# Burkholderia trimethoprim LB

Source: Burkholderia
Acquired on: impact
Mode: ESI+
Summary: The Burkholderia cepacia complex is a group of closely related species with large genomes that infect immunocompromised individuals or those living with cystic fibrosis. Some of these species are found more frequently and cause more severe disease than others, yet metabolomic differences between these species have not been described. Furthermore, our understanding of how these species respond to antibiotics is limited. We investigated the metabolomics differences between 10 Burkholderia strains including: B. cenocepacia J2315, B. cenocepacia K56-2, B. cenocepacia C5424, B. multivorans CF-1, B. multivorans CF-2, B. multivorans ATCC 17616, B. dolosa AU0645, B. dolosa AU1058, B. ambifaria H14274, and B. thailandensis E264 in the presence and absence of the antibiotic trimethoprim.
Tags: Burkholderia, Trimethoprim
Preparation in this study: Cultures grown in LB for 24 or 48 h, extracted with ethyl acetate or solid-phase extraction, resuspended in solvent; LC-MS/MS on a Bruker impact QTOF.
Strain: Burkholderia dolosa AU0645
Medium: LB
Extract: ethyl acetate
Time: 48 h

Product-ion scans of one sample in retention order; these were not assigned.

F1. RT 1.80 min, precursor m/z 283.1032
m/z & 相対強度 \\
84.9596 & 14 \\
281.0815 & 6 \\
283.1056 & 100 \\

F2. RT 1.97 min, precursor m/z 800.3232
m/z & 相対強度 \\
261.1236 & 3 \\
280.0970 & 100 \\
281.0980 & 6 \\
283.1048 & 6 \\
345.0758 & 9 \\
363.0864 & 4 \\
410.1533 & 8 \\
410.6540 & 5 \\
540.2122 & 22 \\
540.7150 & 14 \\
541.2143 & 6 \\
605.1929 & 3 \\

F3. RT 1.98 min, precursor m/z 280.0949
m/z & 相対強度 \\
84.9592 & 38 \\
136.0752 & 46 \\
147.0911 & 87 \\
280.0981 & 100 \\

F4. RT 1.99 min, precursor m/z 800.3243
m/z & 相対強度 \\
261.1210 & 2 \\
280.0966 & 100 \\
281.0994 & 9 \\
282.0944 & 3 \\
283.1045 & 6 \\
345.0754 & 5 \\
363.0854 & 2 \\
410.1542 & 9 \\
410.6565 & 4 \\
540.2112 & 24 \\
540.7136 & 14 \\
541.2153 & 6 \\

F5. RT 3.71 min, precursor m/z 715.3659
m/z & 相対強度 \\
84.9584 & 5 \\
249.0903 & 6 \\
267.1006 & 6 \\
285.1121 & 3 \\
295.0958 & 100 \\
296.0993 & 13 \\
313.1064 & 90 \\
314.1108 & 11 \\
331.1171 & 44 \\
332.1197 & 6 \\
505.2319 & 62 \\
506.2361 & 18 \\
507.2386 & 3 \\
523.2425 & 18 \\
524.2468 & 5 \\

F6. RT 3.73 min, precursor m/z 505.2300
m/z & 相対強度 \\
84.9587 & 50 \\
193.1336 & 4 \\
249.0914 & 35 \\
267.1007 & 36 \\
285.1122 & 26 \\
295.0962 & 100 \\
296.0998 & 10 \\
303.1224 & 11 \\
313.1056 & 81 \\
314.1084 & 13 \\
331.1176 & 36 \\
505.2319 & 25 \\

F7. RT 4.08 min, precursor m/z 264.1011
m/z & 相対強度 \\
120.0807 & 55 \\
160.0518 & 49 \\
219.0923 & 100 \\

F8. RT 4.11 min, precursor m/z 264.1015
m/z & 相対強度 \\
91.0537 & 43 \\
120.0810 & 57 \\
129.0507 & 38 \\
160.0513 & 57 \\
199.0618 & 36 \\
219.0921 & 100 \\

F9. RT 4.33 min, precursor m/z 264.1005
m/z & 相対強度 \\
70.0643 & 14 \\
91.0536 & 26 \\
120.0799 & 25 \\
142.0406 & 12 \\
151.0465 & 19 \\
154.0731 & 19 \\
160.0507 & 18 \\
219.0910 & 14 \\
264.1042 & 100 \\

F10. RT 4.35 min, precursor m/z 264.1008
m/z & 相対強度 \\
91.0532 & 18 \\
120.0797 & 25 \\
129.0500 & 15 \\
151.0455 & 16 \\
160.0503 & 15 \\
169.0583 & 15 \\
199.0640 & 15 \\
219.0907 & 18 \\
264.1025 & 100 \\

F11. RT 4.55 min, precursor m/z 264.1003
m/z & 相対強度 \\
91.0536 & 24 \\
120.0801 & 19 \\
138.0557 & 12 \\
142.0408 & 14 \\
151.0458 & 17 \\
160.0514 & 24 \\
169.0561 & 13 \\
190.0574 & 15 \\
199.0617 & 20 \\
262.0984 & 20 \\
264.1022 & 100 \\

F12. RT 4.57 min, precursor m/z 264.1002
m/z & 相対強度 \\
70.0637 & 8 \\
91.0528 & 15 \\
120.0455 & 7 \\
120.0809 & 20 \\
125.0702 & 9 \\
138.0557 & 9 \\
151.0452 & 13 \\
154.0726 & 12 \\
160.0503 & 19 \\
182.0487 & 9 \\
199.0631 & 10 \\
217.0742 & 11 \\
262.0969 & 35 \\
264.1013 & 100 \\
